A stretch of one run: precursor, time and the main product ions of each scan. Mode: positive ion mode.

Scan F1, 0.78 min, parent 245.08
119.0014 (123), 147.1174 (153), 161.0436 (407), 163.2009 (104), 168.9093 (117), 171.1133 (165), 175.1994 (101), 185.1965 (118), 189.0926 (376), 194.0061 (119), 199.0335 (90), 200.0385 (104), 201.0592 (154), 213.0352 (158), 215.0333 (180), 217.1930 (817), 227.1709 (999), 228.0367 (92)

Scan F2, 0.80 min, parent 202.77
95.0930 (122), 105.0310 (97), 119.0744 (106), 121.0131 (81), 128.9800 (98), 132.9046 (286), 143.0980 (128), 145.0570 (172), 147.0704 (601), 153.8657 (122), 157.0360 (502), 159.0971 (135), 161.0607 (799), 173.1006 (106), 175.0987 (730), 184.0762 (434), 185.1570 (999), 188.1442 (101)

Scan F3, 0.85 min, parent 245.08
75.9865 (73), 109.1178 (80), 119.0271 (105), 145.1670 (103), 148.0328 (49), 149.1116 (115), 161.1510 (100), 169.1291 (88), 171.0976 (115), 175.1965 (175), 201.0035 (108), 203.0513 (101), 209.1790 (88), 213.0837 (95), 217.1210 (304), 222.1147 (93), 227.2388 (999), 228.2780 (89)

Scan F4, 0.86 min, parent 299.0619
91.0468 (236), 95.0891 (213), 109.0600 (430), 137.0126 (224), 155.0693 (726), 159.0340 (438), 185.0505 (652), 199.1036 (592), 208.9559 (175), 211.1069 (456), 213.1184 (387), 225.0687 (167), 227.0619 (184), 242.9666 (195), 257.3121 (267), 271.1783 (629), 281.1942 (999), 282.9440 (744)

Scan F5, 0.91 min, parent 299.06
90.9497 (156), 94.9327 (157), 109.0875 (455), 155.0162 (553), 158.9478 (488), 183.2037 (120), 185.0324 (445), 195.0092 (126), 197.1136 (128), 198.9927 (444), 209.0964 (151), 211.1090 (625), 213.0958 (226), 257.1116 (152), 271.2382 (627), 281.1364 (999), 282.2468 (185), 283.1338 (435)

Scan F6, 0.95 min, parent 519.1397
281.1954 (999), 295.3691 (76), 298.9127 (339), 397.2459 (101), 415.1230 (69), 420.7578 (89), 433.9960 (105), 448.5377 (127), 455.4031 (189), 473.3240 (164), 481.3875 (149), 487.2220 (280), 496.3871 (165), 500.5247 (121), 501.1991 (426), 502.0147 (143), 502.9956 (582), 509.3222 (167)

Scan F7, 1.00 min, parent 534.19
195.1273 (707), 370.1367 (586), 386.0852 (435), 449.0920 (466), 455.3540 (278), 458.1788 (315), 462.3354 (289), 471.7458 (414), 472.5463 (429), 477.2945 (410), 488.0907 (371), 489.7810 (334), 501.3733 (710), 502.2949 (445), 512.7237 (596), 516.4481 (999), 517.2936 (420), 518.9554 (667)

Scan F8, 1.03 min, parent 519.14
220.9707 (142), 265.2017 (123), 281.1466 (999), 296.3677 (117), 298.9908 (377), 331.2066 (202), 341.0187 (279), 349.3468 (164), 351.1866 (112), 415.0465 (277), 473.2696 (169), 487.4556 (169), 489.2548 (143), 496.2401 (151), 500.2358 (202), 501.1388 (472), 502.9667 (730), 509.7035 (139)

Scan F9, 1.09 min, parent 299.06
104.9894 (109), 155.0207 (196), 159.0313 (406), 171.0714 (95), 184.9530 (399), 199.0752 (282), 211.0641 (137), 213.0880 (205), 214.1143 (108), 224.8563 (98), 227.1010 (114), 228.9883 (166), 252.9959 (224), 257.1898 (240), 262.9540 (175), 271.2356 (253), 281.1766 (999), 283.1714 (539)

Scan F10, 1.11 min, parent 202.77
84.9500 (114), 105.0263 (158), 107.0423 (256), 118.8413 (134), 121.0688 (128), 129.0008 (214), 133.1207 (355), 143.1547 (128), 145.0956 (121), 146.9529 (452), 157.0621 (296), 159.1974 (278), 161.0649 (910), 173.1142 (119), 175.1232 (513), 184.0277 (277), 185.0789 (999), 193.0665 (140)

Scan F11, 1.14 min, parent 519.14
281.0721 (999), 298.1973 (88), 298.8890 (285), 331.1845 (128), 355.1355 (95), 357.0648 (103), 427.3494 (79), 431.4844 (254), 433.6752 (126), 439.1183 (129), 445.4657 (165), 457.4923 (84), 474.4143 (126), 487.3041 (456), 500.6713 (136), 501.3354 (486), 503.0234 (885), 509.2218 (168)

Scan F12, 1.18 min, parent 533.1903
251.2313 (388), 312.0380 (264), 419.4123 (240), 445.3056 (362), 452.0208 (287), 459.3847 (535), 468.9339 (231), 470.9743 (346), 489.1054 (525), 490.2142 (349), 491.8600 (482), 501.4767 (577), 502.2520 (241), 513.6533 (357), 515.3048 (551), 516.2482 (999), 517.3204 (768), 525.7295 (230)

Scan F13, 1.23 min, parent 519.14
221.1221 (127), 281.1413 (999), 298.3552 (137), 299.0005 (200), 331.2529 (184), 415.0382 (414), 419.9535 (134), 473.3478 (164), 484.5414 (122), 486.9416 (113), 487.5508 (155), 489.9894 (130), 491.0067 (200), 497.5895 (141), 501.2317 (563), 502.9189 (757), 503.5972 (185), 509.6515 (209)

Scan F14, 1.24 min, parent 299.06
94.9480 (309), 109.0876 (497), 137.0795 (185), 155.0975 (916), 159.0315 (286), 185.0646 (306), 195.1382 (133), 199.0335 (628), 211.1174 (283), 213.1616 (295), 225.1516 (163), 227.1602 (227), 241.1408 (190), 243.1511 (183), 257.1709 (194), 271.2137 (478), 281.0825 (999), 283.0771 (848)

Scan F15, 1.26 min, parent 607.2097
295.2395 (657), 321.2298 (433), 322.3123 (337), 351.1208 (655), 419.3987 (426), 462.3422 (284), 503.3586 (414), 522.6613 (270), 544.0917 (463), 561.4515 (305), 564.4286 (425), 574.6167 (659), 575.3738 (845), 584.2865 (306), 588.4413 (999), 589.4330 (994), 590.3236 (416), 598.3168 (278)

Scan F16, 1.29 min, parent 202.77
61.9531 (203), 105.0938 (221), 119.0518 (255), 121.0341 (342), 130.8786 (270), 132.0845 (133), 133.0759 (573), 135.0643 (129), 142.9830 (143), 145.0294 (256), 146.9753 (405), 156.9429 (938), 159.0876 (290), 161.1586 (968), 175.1642 (893), 184.0316 (609), 185.0440 (999), 188.0450 (162)

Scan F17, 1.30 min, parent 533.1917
195.2352 (999), 221.1654 (290), 339.1864 (507), 365.3501 (284), 403.6948 (542), 449.0527 (744), 470.9677 (533), 472.2581 (557), 477.2554 (318), 483.8878 (324), 488.2816 (679), 489.1954 (316), 501.9151 (590), 505.5700 (459), 506.2778 (342), 515.5958 (313), 516.2115 (630), 517.2452 (346)

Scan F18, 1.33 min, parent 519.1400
160.9398 (61), 221.0497 (63), 263.2480 (109), 281.0130 (999), 298.8137 (305), 385.4205 (146), 431.3450 (129), 436.3625 (108), 439.0000 (82), 456.0091 (246), 473.2291 (96), 475.3481 (201), 486.5627 (84), 487.4274 (124), 501.2775 (230), 502.2372 (65), 503.1070 (486), 510.0867 (64)

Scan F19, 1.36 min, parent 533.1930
195.0757 (527), 199.2277 (390), 279.3087 (251), 365.9004 (238), 441.8540 (313), 448.8293 (586), 449.8625 (288), 454.4690 (360), 470.9653 (698), 488.0350 (430), 490.1283 (590), 497.5480 (625), 502.3782 (598), 503.1112 (515), 506.7187 (459), 515.2388 (823), 516.4373 (999), 518.8495 (434)

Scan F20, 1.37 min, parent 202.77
95.0805 (161), 105.0574 (149), 106.9384 (252), 119.0186 (313), 121.1504 (221), 128.9887 (292), 133.1387 (379), 143.0954 (288), 145.0317 (125), 147.1211 (857), 156.0771 (231), 157.0417 (779), 159.1361 (380), 161.1907 (999), 173.0389 (144), 174.1569 (384), 175.1525 (663), 185.1628 (752)

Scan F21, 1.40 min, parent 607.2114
295.2557 (999), 323.3945 (154), 351.2564 (422), 369.2539 (118), 379.2843 (131), 386.6529 (128), 520.8749 (134), 521.8817 (138), 522.9960 (177), 534.1030 (111), 543.8459 (210), 544.8432 (112), 560.0482 (96), 571.0017 (89), 575.1653 (90), 588.2429 (177), 589.3884 (222), 597.9270 (81)

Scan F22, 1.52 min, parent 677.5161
310.3235 (216), 322.1703 (213), 421.0065 (265), 448.3997 (311), 449.4385 (345), 512.3036 (446), 519.2827 (729), 535.3098 (861), 547.3141 (694), 549.1807 (225), 560.5365 (218), 563.1686 (272), 587.3016 (218), 588.4052 (999), 589.5734 (376), 592.5761 (319), 614.5714 (363), 632.5146 (328)

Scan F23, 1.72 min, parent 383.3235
123.1099 (263), 125.0184 (112), 137.1362 (314), 139.1093 (92), 155.1059 (413), 165.1423 (151), 177.0790 (80), 211.1202 (278), 221.1270 (91), 239.2147 (999), 295.2244 (525), 321.0448 (116), 327.1782 (171), 337.2162 (341), 351.3605 (95), 365.2025 (164), 372.6619 (84), 374.6867 (76)

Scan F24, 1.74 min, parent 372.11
133.1435 (85), 177.0733 (64), 221.1408 (27), 265.1953 (29), 283.0886 (122), 284.1742 (33), 300.7836 (23), 327.1774 (35), 353.1534 (27), 355.3158 (268), 356.0569 (999)

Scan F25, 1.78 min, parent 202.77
94.9421 (138), 107.0692 (141), 109.0558 (96), 119.0173 (238), 121.0681 (223), 128.0234 (99), 128.9818 (189), 133.0428 (264), 143.0718 (98), 145.0470 (147), 147.1221 (562), 156.9867 (628), 159.0444 (170), 161.1589 (813), 174.0273 (209), 175.1106 (801), 184.1064 (850), 185.1679 (999)

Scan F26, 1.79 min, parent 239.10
80.9822 (68), 88.9020 (290), 107.0325 (240), 111.0642 (78), 122.9796 (183), 133.0964 (999), 137.0842 (67), 151.0405 (160), 169.1061 (98), 177.0994 (136), 183.1571 (131), 192.9250 (495), 195.0973 (270), 197.1439 (293), 203.0226 (73), 207.1380 (172), 211.0765 (378), 221.1030 (590)

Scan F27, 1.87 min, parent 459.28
133.0150 (595), 177.0094 (993), 221.1274 (702), 239.1764 (122), 265.0162 (404), 283.0733 (165), 295.2706 (434), 309.0895 (290), 327.1760 (221), 353.2067 (177), 371.2804 (604), 397.2776 (188), 412.1713 (202), 413.1229 (99), 415.3071 (999), 427.1084 (107), 431.2831 (111), 441.3338 (370)

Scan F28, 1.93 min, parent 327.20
133.0591 (999), 159.0375 (306), 177.0386 (531), 183.0342 (218), 184.8949 (599), 199.0392 (739), 209.1036 (235), 213.0728 (429), 215.0470 (342), 221.2007 (377), 227.0780 (426), 233.0751 (444), 239.1543 (218), 271.1755 (220), 283.2014 (279), 285.2126 (713), 299.2385 (412), 309.1603 (940)

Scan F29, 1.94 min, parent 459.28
133.1084 (285), 175.0191 (110), 177.1233 (999), 219.0892 (136), 221.0228 (467), 265.1359 (314), 283.2462 (191), 295.1046 (147), 309.1481 (513), 327.2479 (101), 353.2948 (245), 371.1805 (449), 396.9620 (116), 413.2721 (173), 415.2076 (493), 427.4967 (105), 431.0290 (86), 441.0301 (231)

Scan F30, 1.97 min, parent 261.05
132.1331 (234), 135.0569 (115), 156.9691 (81), 159.1546 (128), 161.0776 (111), 163.1427 (170), 174.9841 (91), 187.1544 (98), 189.1674 (133), 201.1627 (81), 205.0296 (316), 214.9795 (413), 217.0934 (89), 229.2544 (130), 233.0487 (98), 242.1337 (120), 243.1340 (999), 245.9600 (82)

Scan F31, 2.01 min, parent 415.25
133.0513 (142), 177.0710 (159), 221.0971 (112), 264.9412 (79), 283.2098 (26), 309.2162 (59), 327.0013 (999), 328.1342 (20), 344.6907 (275), 353.2450 (20), 369.1982 (69), 371.2192 (64), 383.2083 (26), 397.1176 (88), 399.1485 (65)

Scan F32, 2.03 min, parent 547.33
177.0005 (523), 221.0045 (532), 265.1547 (447), 309.3383 (737), 327.2151 (175), 371.4481 (215), 415.2293 (194), 441.0481 (256), 459.2257 (365), 463.1866 (316), 473.6750 (197), 484.9452 (348), 503.1847 (999), 514.3296 (237), 515.3486 (455), 524.5190 (332), 529.3458 (503), 530.4224 (300)

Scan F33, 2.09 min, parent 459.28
133.0218 (402), 177.0857 (999), 221.1006 (714), 239.3039 (141), 265.0195 (556), 283.1324 (155), 287.1644 (188), 295.1568 (260), 296.1105 (167), 309.1387 (417), 327.2024 (436), 353.2291 (416), 371.0837 (647), 413.3555 (159), 415.2928 (539), 427.4356 (139), 440.7803 (276), 441.4044 (301)

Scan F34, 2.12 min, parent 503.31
177.1090 (77), 220.9736 (125), 265.0615 (45), 281.0106 (999), 298.8144 (323), 309.3120 (63), 331.2207 (22), 341.0760 (106), 358.8345 (40), 415.1180 (367), 459.3220 (63), 485.2218 (45)

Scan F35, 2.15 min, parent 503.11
177.0364 (109), 221.1669 (155), 238.8750 (29), 265.2196 (51), 281.0402 (999), 298.7462 (347), 309.2325 (25), 327.0987 (30), 341.0473 (117), 353.0273 (22), 358.6863 (47), 371.1489 (22), 415.0442 (402), 439.8738 (20), 459.3690 (54), 485.3158 (29)

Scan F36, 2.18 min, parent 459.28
133.0655 (400), 177.1166 (999), 221.0676 (339), 223.1891 (80), 239.1673 (133), 265.1063 (325), 287.2833 (82), 295.2339 (274), 296.2722 (110), 309.1078 (207), 327.0996 (195), 347.0940 (114), 353.1445 (298), 371.1202 (538), 414.1120 (80), 415.1898 (334), 441.3264 (243), 442.1973 (93)

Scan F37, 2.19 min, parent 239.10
88.9092 (247), 107.0459 (91), 110.8540 (78), 132.9739 (999), 138.9092 (91), 151.0685 (91), 157.0946 (74), 167.1190 (63), 169.1247 (68), 177.1366 (273), 183.0411 (95), 193.0136 (490), 195.0500 (201), 197.1370 (110), 207.0810 (69), 209.0996 (59), 211.0644 (218), 221.0782 (271)

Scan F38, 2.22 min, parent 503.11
177.0403 (82), 221.0967 (122), 265.1408 (29), 281.0230 (999), 298.7994 (279), 309.2174 (27), 327.1619 (29), 331.2304 (43), 341.0454 (138), 358.7950 (59), 371.1364 (29), 415.0589 (411), 459.2956 (56), 485.3803 (39)

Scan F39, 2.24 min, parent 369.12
146.9793 (112), 149.0606 (66), 281.0319 (999), 298.8060 (351), 323.3469 (52), 327.0987 (50), 351.1617 (32)

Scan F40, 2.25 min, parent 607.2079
295.1799 (666), 321.3757 (618), 351.2041 (572), 369.1850 (415), 419.1703 (600), 437.3637 (265), 521.4034 (272), 522.1239 (315), 529.6296 (244), 541.9454 (227), 543.8787 (311), 560.8368 (236), 563.4746 (542), 575.4326 (999), 588.7164 (516), 589.3793 (414), 590.2902 (436), 598.1137 (384)

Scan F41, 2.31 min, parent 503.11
177.0891 (83), 221.0558 (164), 265.1240 (41), 281.0338 (999), 283.0320 (21), 298.2831 (27), 298.9227 (274), 309.0975 (66), 327.1451 (35), 331.1943 (37), 341.0809 (125), 397.1630 (25), 415.1156 (354), 439.5356 (25), 459.2284 (77), 485.0212 (41), 485.8544 (21)

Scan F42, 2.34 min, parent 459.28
132.9940 (372), 177.0927 (999), 221.1214 (655), 239.1136 (109), 265.1242 (356), 283.2230 (111), 295.2822 (203), 309.1464 (305), 312.8952 (101), 327.1652 (210), 353.2789 (222), 371.2804 (914), 413.2915 (152), 414.5110 (105), 415.2893 (584), 427.3804 (102), 441.2518 (381), 442.1454 (106)

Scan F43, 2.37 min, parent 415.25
133.0698 (262), 177.0659 (174), 220.9788 (95), 265.1916 (43), 283.2482 (23), 309.1923 (89), 326.9740 (999), 344.7560 (258), 369.2084 (61), 371.3025 (71), 397.2184 (79), 399.1016 (40)

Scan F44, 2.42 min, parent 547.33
177.0832 (782), 221.1908 (605), 264.9240 (447), 283.1531 (268), 309.2035 (862), 327.1600 (305), 353.1616 (945), 375.2468 (511), 384.2461 (330), 397.2055 (589), 405.3403 (272), 417.1225 (205), 429.1256 (234), 459.1039 (594), 485.0542 (724), 501.5936 (234), 503.4153 (885), 529.1975 (999)

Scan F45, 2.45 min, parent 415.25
132.9776 (253), 177.0093 (177), 221.0695 (73), 265.0387 (59), 283.2977 (24), 309.0891 (66), 326.9845 (999), 328.0212 (22), 344.8221 (330), 369.1562 (52), 371.2238 (112), 397.3268 (66), 399.0455 (50)

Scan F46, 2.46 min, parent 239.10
88.9443 (185), 106.8872 (96), 110.8796 (67), 123.0221 (63), 132.9998 (999), 137.1645 (57), 151.1531 (124), 163.0304 (49), 177.0163 (247), 183.1467 (105), 190.9789 (53), 193.1291 (451), 195.1609 (48), 197.0995 (127), 203.2397 (66), 207.0623 (47), 211.0120 (192), 221.1353 (510)

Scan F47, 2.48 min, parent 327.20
133.0049 (999), 159.0135 (272), 177.1100 (373), 185.0644 (539), 199.0160 (563), 209.1541 (203), 213.0803 (389), 215.0590 (402), 221.1519 (251), 227.0698 (440), 233.0676 (387), 241.0826 (200), 250.9496 (253), 271.2469 (208), 283.2612 (299), 285.2345 (652), 299.2217 (276), 309.1981 (638)

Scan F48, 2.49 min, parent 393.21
213.2323 (154), 256.1824 (239), 267.1613 (172), 277.2018 (148), 295.2131 (618), 305.1750 (432), 313.1223 (378), 331.1081 (155), 336.9854 (999), 346.9650 (273), 348.3220 (217), 349.2771 (547), 357.1721 (158), 361.2455 (502), 365.2090 (360), 375.1789 (756), 376.0603 (157), 384.2487 (992)

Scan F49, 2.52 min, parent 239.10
84.9177 (81), 88.9001 (223), 111.1130 (57), 123.0875 (128), 133.0363 (999), 145.0869 (66), 151.0701 (158), 155.0486 (72), 166.1463 (82), 176.9453 (226), 192.9857 (361), 195.0670 (112), 197.2036 (93), 207.0668 (89), 209.0723 (122), 211.0632 (343), 221.0370 (425), 224.0819 (68)

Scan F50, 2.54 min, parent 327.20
133.0545 (999), 159.0638 (214), 177.0963 (414), 183.1405 (201), 185.0926 (453), 199.0645 (435), 213.1247 (416), 214.9730 (299), 221.1517 (177), 226.9837 (223), 233.0882 (276), 241.1190 (176), 251.0535 (160), 271.2190 (207), 283.2740 (185), 285.2236 (463), 299.1599 (229), 309.1727 (606)

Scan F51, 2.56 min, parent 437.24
239.0946 (166), 265.3334 (327), 303.2360 (999), 321.1650 (425), 330.9510 (148), 337.3900 (204), 349.3170 (258), 355.2266 (259), 373.8849 (220), 375.3774 (323), 377.0760 (237), 378.8779 (208), 385.8693 (270), 393.2875 (868), 400.9263 (157), 405.1985 (527), 407.1837 (253), 419.3257 (327)

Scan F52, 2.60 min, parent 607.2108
245.0532 (256), 295.2661 (999), 321.3445 (257), 351.2274 (366), 369.1431 (647), 379.4423 (238), 419.2449 (442), 437.3826 (280), 521.2905 (283), 522.0305 (230), 538.9638 (229), 544.2024 (442), 561.5404 (391), 571.3952 (263), 574.5736 (301), 575.2668 (880), 588.2609 (694), 589.2057 (836)

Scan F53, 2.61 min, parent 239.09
88.9048 (117), 109.0839 (89), 123.1413 (94), 132.9549 (999), 147.0742 (49), 151.1383 (96), 161.1341 (44), 168.1460 (41), 176.9751 (170), 181.1008 (63), 183.1075 (127), 193.1160 (332), 194.9682 (84), 197.1702 (52), 211.0794 (134), 216.0975 (64), 221.2482 (475), 225.9657 (50)

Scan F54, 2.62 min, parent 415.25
133.0941 (221), 177.0107 (194), 221.0695 (68), 239.1371 (30), 265.0638 (66), 283.2453 (24), 297.1591 (25), 309.1995 (65), 326.9786 (999), 327.8844 (33), 344.7365 (317), 353.2558 (37), 369.1363 (62), 371.2584 (97), 383.2606 (23), 397.3376 (47), 399.1148 (35), 406.4121 (22)

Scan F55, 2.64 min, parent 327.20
132.9753 (999), 159.0092 (306), 177.0667 (455), 184.9826 (668), 194.9560 (243), 199.0119 (616), 213.1419 (632), 215.0463 (382), 221.0146 (340), 227.1023 (378), 233.0775 (443), 239.2221 (357), 241.0263 (288), 251.0997 (293), 271.1680 (342), 285.1245 (655), 299.2523 (302), 309.2122 (670)

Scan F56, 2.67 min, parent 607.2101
388.8136 (166), 509.0360 (145), 521.1461 (357), 522.0732 (558), 522.7270 (504), 543.9499 (999), 544.7559 (223), 552.6426 (161), 561.0073 (231), 562.5455 (149), 571.0227 (171), 574.6544 (252), 575.3182 (538), 576.1119 (167), 583.4033 (159), 588.4255 (232), 589.3060 (352), 590.2655 (249)

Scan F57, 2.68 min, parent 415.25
133.0075 (179), 177.0787 (129), 221.1138 (59), 265.0712 (30), 295.3150 (22), 309.1862 (40), 326.9561 (999), 328.0749 (23), 344.8043 (278), 345.8665 (24), 369.1615 (34), 371.2625 (90), 397.0736 (31), 399.0933 (49)

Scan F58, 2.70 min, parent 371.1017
133.0277 (87), 177.0778 (124), 221.0653 (32), 259.0389 (21), 265.1519 (42), 282.1628 (36), 283.1007 (146), 284.1760 (46), 300.9536 (22), 309.1061 (24), 311.3379 (21), 325.1700 (22), 327.1686 (38), 339.2332 (23), 353.2769 (44), 355.0362 (201), 356.1260 (999)

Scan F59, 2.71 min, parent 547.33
177.0637 (497), 221.0425 (418), 265.1914 (310), 283.2146 (207), 309.1673 (875), 319.3059 (147), 353.1903 (139), 375.2483 (201), 415.3282 (281), 425.0533 (136), 443.3763 (162), 459.3223 (588), 484.5313 (133), 503.2733 (451), 514.2230 (171), 515.4403 (276), 529.1548 (999), 530.2235 (320)

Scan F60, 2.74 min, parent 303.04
159.1012 (999), 215.1718 (41), 257.0273 (73), 259.3245 (24), 275.0058 (303), 284.3076 (103), 285.2564 (68)

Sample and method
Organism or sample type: Glutamicibacter arilaitensis and Penicillium sp.
Acquired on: LTQ FT
Preparation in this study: Cultures on cheese curd medium extracted with butanol:acid or methanol; LC-MS/MS on an LTQ FT instrument.
Medium: cheese curd medium
Method: LTQ FT, LC-MS/MS
Extract: butanol with acid
Strain: G. arilaitensis JB182 with Penicillium sp. 12
Dataset: Interkingdom Microbial Interactions from Bayley Hazen Blue Cheese
